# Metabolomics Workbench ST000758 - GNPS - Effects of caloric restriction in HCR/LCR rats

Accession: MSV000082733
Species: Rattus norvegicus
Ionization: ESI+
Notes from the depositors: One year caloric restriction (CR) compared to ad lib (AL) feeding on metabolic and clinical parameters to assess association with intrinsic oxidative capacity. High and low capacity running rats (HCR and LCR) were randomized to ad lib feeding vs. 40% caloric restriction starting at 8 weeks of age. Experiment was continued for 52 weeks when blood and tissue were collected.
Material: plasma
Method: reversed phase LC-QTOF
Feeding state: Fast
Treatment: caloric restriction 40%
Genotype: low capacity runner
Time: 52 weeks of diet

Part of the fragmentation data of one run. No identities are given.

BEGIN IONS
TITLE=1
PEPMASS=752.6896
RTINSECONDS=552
88.113 361
369.348 25
397.386 25
717.616 12
734.643 11
752.689 999
END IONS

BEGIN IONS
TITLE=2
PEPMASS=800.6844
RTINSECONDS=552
88.113 189
102.129 44
111.094 28
113.134 13
149.024 34
167.036 17
184.078 24
369.353 20
370.356 20
391.285 50
392.283 55
393.286 74
405.143 18
680.608 14
740.601 19
740.634 65
782.532 20
800.677 999
END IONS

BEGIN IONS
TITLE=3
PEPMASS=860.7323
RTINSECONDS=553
277.216 113
547.473 32
549.487 231
561.449 107
587.468 330
589.482 241
615.498 157
843.705 999
860.729 658
END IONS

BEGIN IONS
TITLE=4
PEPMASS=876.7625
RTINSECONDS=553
261.221 58
369.353 40
559.470 129
563.499 206
577.477 38
585.483 82
599.506 182
823.721 107
841.724 999
859.731 120
876.755 955
END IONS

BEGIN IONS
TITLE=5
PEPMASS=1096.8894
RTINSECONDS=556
303.232 67
367.335 88
369.352 999
391.285 106
671.574 587
706.612 446
1096.889 279
END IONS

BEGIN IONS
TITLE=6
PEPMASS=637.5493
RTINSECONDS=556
147.119 55
161.133 34
189.166 49
215.179 31
251.200 73
269.213 190
273.256 39
285.261 36
287.272 30
369.351 999
381.320 55
383.331 714
619.670 47
637.555 180
END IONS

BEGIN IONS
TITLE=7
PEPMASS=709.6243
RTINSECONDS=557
147.117 34
245.219 31
304.234 51
305.238 43
368.339 51
369.352 397
370.355 999
371.358 926
372.363 352
396.376 32
672.573 31
674.581 673
691.623 36
709.620 384
END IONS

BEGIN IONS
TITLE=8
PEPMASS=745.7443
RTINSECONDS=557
88.113 734
745.741 999
END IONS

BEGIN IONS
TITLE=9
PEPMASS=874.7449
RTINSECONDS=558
277.218 89
563.504 206
575.467 212
577.503 38
579.529 34
589.483 47
600.509 32
601.493 108
615.498 218
857.730 999
874.751 614
END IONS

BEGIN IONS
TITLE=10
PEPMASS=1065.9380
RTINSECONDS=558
149.024 112
167.034 37
261.150 31
279.160 74
360.354 47
391.285 999
408.314 47
640.629 769
658.638 36
675.665 282
1065.938 300
END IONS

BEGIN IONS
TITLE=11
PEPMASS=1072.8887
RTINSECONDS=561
279.233 56
367.336 520
369.352 999
391.284 183
647.575 589
682.612 256
1072.885 404
END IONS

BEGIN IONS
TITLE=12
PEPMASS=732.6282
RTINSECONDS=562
88.114 61
219.211 35
243.210 43
303.236 37
319.228 71
329.249 54
360.356 85
367.332 49
369.352 999
395.366 82
395.382 73
397.383 241
411.355 67
640.624 114
672.544 39
672.593 73
697.592 451
732.625 763
END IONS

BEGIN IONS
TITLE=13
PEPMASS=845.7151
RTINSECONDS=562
277.215 108
357.173 38
551.504 332
589.481 843
646.464 26
687.573 109
758.567 121
785.539 77
785.581 44
845.723 999
END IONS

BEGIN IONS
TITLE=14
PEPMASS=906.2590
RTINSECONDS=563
221.083 34
281.051 28
341.018 37
355.070 125
429.090 184
503.110 26
577.524 34
578.519 55
579.527 23
606.482 37
631.491 22
632.492 50
633.497 22
870.727 54
870.763 16
871.757 15
888.742 17
906.258 999
END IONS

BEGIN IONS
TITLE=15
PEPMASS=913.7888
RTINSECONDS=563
277.215 49
552.509 35
575.511 36
576.504 36
590.488 65
600.507 85
601.513 31
602.521 118
603.529 31
604.541 54
613.482 101
614.487 203
615.493 130
616.503 270
639.493 37
640.508 91
878.728 127
896.739 999
END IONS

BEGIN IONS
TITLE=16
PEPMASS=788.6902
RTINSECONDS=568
88.113 10
102.128 216
125.110 13
184.073 60
185.077 8
369.342 15
491.411 15
515.402 7
601.542 7
786.144 10
788.683 999
END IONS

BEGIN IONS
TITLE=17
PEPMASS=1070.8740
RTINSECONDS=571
277.216 67
295.228 395
369.352 526
663.570 999
680.598 125
1070.872 241
END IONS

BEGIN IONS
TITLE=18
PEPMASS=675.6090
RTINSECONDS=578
279.231 40
307.266 15
359.291 14
360.352 99
369.349 23
395.374 27
397.384 83
615.180 20
616.185 18
640.627 450
658.626 23
658.653 14
675.604 999
END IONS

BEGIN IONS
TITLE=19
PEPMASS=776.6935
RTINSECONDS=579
88.113 129
100.111 6
264.269 26
369.354 7
502.494 21
520.507 9
758.741 101
776.690 999
END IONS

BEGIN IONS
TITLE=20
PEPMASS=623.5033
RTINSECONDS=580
195.084 49
199.076 528
239.236 240
241.087 669
255.141 267
279.135 88
297.149 570
325.225 24
353.211 431
369.351 38
385.354 35
511.372 224
567.440 543
605.578 43
606.606 81
606.632 109
606.681 33
623.499 999
END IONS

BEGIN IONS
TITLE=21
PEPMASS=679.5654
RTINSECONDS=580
199.074 175
241.085 314
255.137 112
296.226 31
297.148 364
353.211 308
369.349 95
383.371 49
384.369 47
385.378 67
397.346 121
511.372 114
567.441 315
577.328 45
623.500 999
679.573 623
END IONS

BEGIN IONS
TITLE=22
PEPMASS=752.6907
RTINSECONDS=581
88.114 220
199.075 19
241.087 57
255.138 20
297.148 77
353.209 92
507.436 10
511.377 39
567.440 112
623.502 298
679.564 131
717.664 18
735.627 20
752.688 999
END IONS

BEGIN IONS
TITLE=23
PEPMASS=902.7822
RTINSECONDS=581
277.213 51
491.370 46
575.507 56
577.514 65
589.509 265
591.540 67
603.498 190
603.520 58
605.511 69
615.497 262
617.509 89
629.505 45
629.524 48
853.728 125
885.756 585
885.839 44
899.867 40
902.776 999
END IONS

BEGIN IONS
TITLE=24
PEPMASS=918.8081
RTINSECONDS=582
261.220 41
577.518 61
579.531 43
599.504 152
601.517 95
603.532 64
604.535 43
605.549 192
616.503 63
617.506 118
618.515 128
619.520 181
645.540 60
855.743 153
865.765 42
883.769 675
901.776 607
918.799 999
END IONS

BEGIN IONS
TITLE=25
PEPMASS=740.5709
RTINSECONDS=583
88.114 48
102.128 66
350.340 41
369.351 999
467.415 35
481.422 69
495.439 141
509.459 47
523.470 48
663.576 48
694.559 457
705.616 53
740.571 751
END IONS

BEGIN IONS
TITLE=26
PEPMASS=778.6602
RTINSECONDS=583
88.113 999
221.047 80
237.043 68
369.351 54
473.331 132
481.431 40
491.339 140
507.338 34
507.445 40
731.588 41
743.621 890
761.633 228
END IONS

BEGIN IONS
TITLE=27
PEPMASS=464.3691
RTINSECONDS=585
74.099 999
88.113 131
149.026 54
167.034 57
223.068 49
341.014 197
343.012 92
343.024 133
387.253 87
417.324 45
429.090 68
429.381 91
431.083 286
431.108 92
446.373 47
447.111 447
447.344 404
464.372 680
END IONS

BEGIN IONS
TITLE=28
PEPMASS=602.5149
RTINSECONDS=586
88.113 508
212.117 43
212.142 17
280.258 45
455.338 24
483.373 25
537.253 18
602.523 999
END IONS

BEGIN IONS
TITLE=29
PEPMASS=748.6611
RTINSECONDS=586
59.063 97
303.231 63
367.338 51
369.353 999
671.579 245
END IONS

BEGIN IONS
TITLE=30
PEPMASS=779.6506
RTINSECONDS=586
88.113 731
89.117 92
221.048 51
222.049 36
237.042 70
473.331 59
474.330 97
491.342 77
492.345 137
507.439 43
508.445 74
522.462 61
534.454 36
732.585 61
744.623 999
761.650 39
762.634 262
777.202 34
END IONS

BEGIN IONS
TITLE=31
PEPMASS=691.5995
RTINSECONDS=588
135.119 27
147.117 22
161.132 22
175.147 24
257.225 21
277.217 88
295.230 158
323.258 40
369.353 157
397.383 654
691.594 999
END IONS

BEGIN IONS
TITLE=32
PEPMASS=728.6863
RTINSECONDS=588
59.069 35
88.114 292
273.259 38
359.223 43
367.332 104
369.355 209
369.370 33
370.354 50
383.070 45
383.335 45
455.329 37
677.415 45
693.639 98
711.545 46
711.570 31
711.594 46
711.634 61
728.683 999
END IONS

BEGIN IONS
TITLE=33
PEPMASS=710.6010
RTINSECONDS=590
161.135 35
215.184 35
243.212 40
277.216 89
279.230 64
295.227 57
297.242 117
367.336 255
369.353 999
370.351 89
371.363 59
373.362 52
395.367 47
397.382 397
411.363 295
647.575 157
664.611 75
693.619 410
END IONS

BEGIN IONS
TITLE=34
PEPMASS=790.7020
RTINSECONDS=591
88.113 11
102.129 222
121.105 10
184.076 38
279.163 11
369.349 16
369.371 12
370.357 16
517.381 19
520.508 15
523.469 19
547.485 10
551.497 15
755.759 23
773.641 18
773.781 72
773.803 32
790.696 999
END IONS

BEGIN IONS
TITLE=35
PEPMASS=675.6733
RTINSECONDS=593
303.302 51
321.317 44
338.340 369
360.351 77
616.176 48
640.627 393
658.648 999
675.678 203
END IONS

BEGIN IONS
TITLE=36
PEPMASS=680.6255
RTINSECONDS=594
277.215 51
295.226 118
369.350 481
383.325 31
439.202 73
495.266 200
551.326 234
551.350 32
600.470 31
607.390 320
645.688 43
663.449 999
663.569 204
663.676 36
680.629 890
END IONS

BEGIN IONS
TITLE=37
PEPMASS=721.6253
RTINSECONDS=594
59.063 67
184.073 38
317.200 109
369.348 139
370.355 149
383.363 170
384.368 226
399.363 47
474.396 41
530.450 97
580.538 170
661.612 48
685.548 586
703.666 87
704.613 62
704.628 50
704.741 100
721.626 999
END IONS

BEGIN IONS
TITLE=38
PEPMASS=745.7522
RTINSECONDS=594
59.062 74
88.113 229
147.118 26
162.136 68
215.183 47
341.210 99
369.349 21
369.378 21
397.385 128
398.381 32
663.541 110
687.576 238
709.566 480
728.510 87
745.748 999
END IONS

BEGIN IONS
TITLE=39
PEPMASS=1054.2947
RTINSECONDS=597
184.073 27
185.077 7
221.085 28
239.103 10
281.052 30
295.101 12
299.067 15
341.010 13
355.070 103
369.129 8
415.043 12
429.091 60
503.109 57
577.115 8
1036.891 6
1037.224 7
1037.262 17
1054.295 999
END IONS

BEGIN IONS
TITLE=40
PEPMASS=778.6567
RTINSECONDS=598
88.113 121
221.047 119
237.043 93
369.352 203
371.318 94
473.333 115
479.301 45
491.341 199
507.438 47
725.617 40
743.625 999
743.680 147
743.775 109
761.627 263
761.670 37
761.691 63
761.731 41
761.774 53
END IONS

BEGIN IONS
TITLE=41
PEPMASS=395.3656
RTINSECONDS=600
81.069 26
81.076 7
93.072 14
102.130 30
105.078 23
131.084 25
133.101 56
145.103 71
147.114 121
151.031 27
159.122 103
185.135 10
274.938 25
283.239 50
289.289 38
395.368 999
END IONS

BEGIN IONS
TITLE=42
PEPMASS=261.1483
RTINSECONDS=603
95.088 87
98.975 999
99.981 351
116.989 32
139.999 105
141.004 35
141.043 35
158.995 387
160.003 185
160.037 455
261.145 191
END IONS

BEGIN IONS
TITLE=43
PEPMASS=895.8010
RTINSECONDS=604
201.164 37
267.212 43
285.221 64
286.226 32
313.273 66
314.276 34
337.276 43
549.486 126
550.488 173
574.495 59
575.502 598
576.507 999
597.486 93
598.490 211
621.486 159
622.489 372
624.507 42
878.729 425
END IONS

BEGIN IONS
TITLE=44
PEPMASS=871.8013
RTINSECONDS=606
243.212 38
261.222 82
313.272 47
337.276 38
572.476 63
573.487 379
574.491 715
575.502 542
576.506 999
577.520 43
578.522 80
597.487 371
598.490 841
599.501 63
600.504 134
836.714 105
854.731 703
868.956 52
END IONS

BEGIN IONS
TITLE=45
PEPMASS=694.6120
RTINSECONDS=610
153.091 44
187.110 23
191.107 33
191.177 37
205.121 46
205.195 23
219.139 28
247.242 30
265.252 39
417.330 25
417.348 22
431.370 28
457.366 107
471.389 33
485.400 77
579.532 537
677.584 288
694.612 999
END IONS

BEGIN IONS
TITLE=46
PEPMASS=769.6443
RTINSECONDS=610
102.127 46
109.100 32
147.116 32
161.134 36
243.211 36
287.270 32
365.285 72
369.350 703
383.292 338
401.304 719
467.418 49
495.420 34
496.442 133
510.460 34
524.471 133
580.538 96
731.635 41
769.652 999
END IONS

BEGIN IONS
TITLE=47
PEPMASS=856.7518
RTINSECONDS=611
88.113 61
237.216 11
263.240 12
319.265 17
467.459 11
547.472 168
549.484 270
573.485 274
575.501 288
577.513 43
600.503 16
601.517 163
761.478 21
761.508 28
773.539 21
791.548 61
846.756 45
856.744 999
END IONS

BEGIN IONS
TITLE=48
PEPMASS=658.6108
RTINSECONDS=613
159.117 44
201.166 45
325.295 32
367.337 718
385.350 375
623.587 28
641.587 25
658.614 999
END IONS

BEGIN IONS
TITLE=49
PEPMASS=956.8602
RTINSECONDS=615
102.129 373
291.231 17
631.527 18
655.492 14
939.762 229
956.858 999
END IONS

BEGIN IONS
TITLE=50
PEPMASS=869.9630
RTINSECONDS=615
88.113 48
184.071 259
369.348 98
535.472 353
537.468 384
561.452 90
561.471 121
561.490 646
563.499 332
575.505 999
851.820 149
852.702 149
END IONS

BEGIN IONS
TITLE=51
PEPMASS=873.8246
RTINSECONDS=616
261.221 38
263.237 87
264.241 42
313.274 46
337.274 33
573.485 145
574.490 275
575.500 765
576.503 999
577.516 122
578.519 209
599.500 628
600.504 912
601.518 82
602.518 178
838.735 114
856.742 883
870.964 85
END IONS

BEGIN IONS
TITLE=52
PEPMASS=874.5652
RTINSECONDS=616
263.237 42
264.239 32
573.486 38
574.489 121
575.501 475
576.505 999
577.508 934
578.519 92
579.524 85
599.502 230
600.506 710
601.509 765
602.519 69
603.522 70
839.738 63
856.743 53
857.747 640
871.963 33
END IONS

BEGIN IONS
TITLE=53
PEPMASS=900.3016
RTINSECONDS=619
575.502 96
576.506 163
595.850 180
596.857 169
597.862 62
599.503 279
600.505 652
601.516 571
602.522 999
603.525 225
604.536 101
611.877 101
612.886 86
625.518 67
626.522 174
882.760 429
883.764 124
900.310 675
END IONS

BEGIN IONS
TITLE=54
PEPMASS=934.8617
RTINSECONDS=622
102.128 79
262.251 64
264.268 69
612.609 81
630.616 999
632.632 131
916.864 52
934.855 904
END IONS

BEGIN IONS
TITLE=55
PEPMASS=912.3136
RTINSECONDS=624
599.493 10
606.856 12
607.847 231
608.858 243
609.865 168
610.873 121
611.879 96
612.885 76
613.892 31
615.535 21
894.869 8
895.765 10
912.313 999
END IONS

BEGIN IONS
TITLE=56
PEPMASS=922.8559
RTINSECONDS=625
264.268 131
577.516 287
600.604 91
616.898 34
618.616 999
623.500 60
649.517 65
904.848 92
905.763 55
END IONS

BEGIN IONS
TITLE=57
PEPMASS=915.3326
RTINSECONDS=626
609.867 100
610.872 723
611.879 746
612.885 544
613.892 246
614.895 35
912.387 23
915.330 999
END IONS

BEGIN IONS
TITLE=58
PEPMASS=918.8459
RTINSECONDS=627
612.886 144
613.890 999
614.896 365
918.850 41
END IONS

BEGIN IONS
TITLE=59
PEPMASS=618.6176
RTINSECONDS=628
88.115 37
228.268 42
250.252 38
252.268 41
264.266 571
282.280 128
354.369 41
600.607 74
601.399 30
616.574 54
616.600 46
618.615 999
END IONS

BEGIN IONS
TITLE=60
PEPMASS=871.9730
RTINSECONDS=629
184.077 47
369.351 999
573.493 83
575.519 249
576.503 333
577.531 333
599.537 509
615.489 258
784.593 194
854.642 304
END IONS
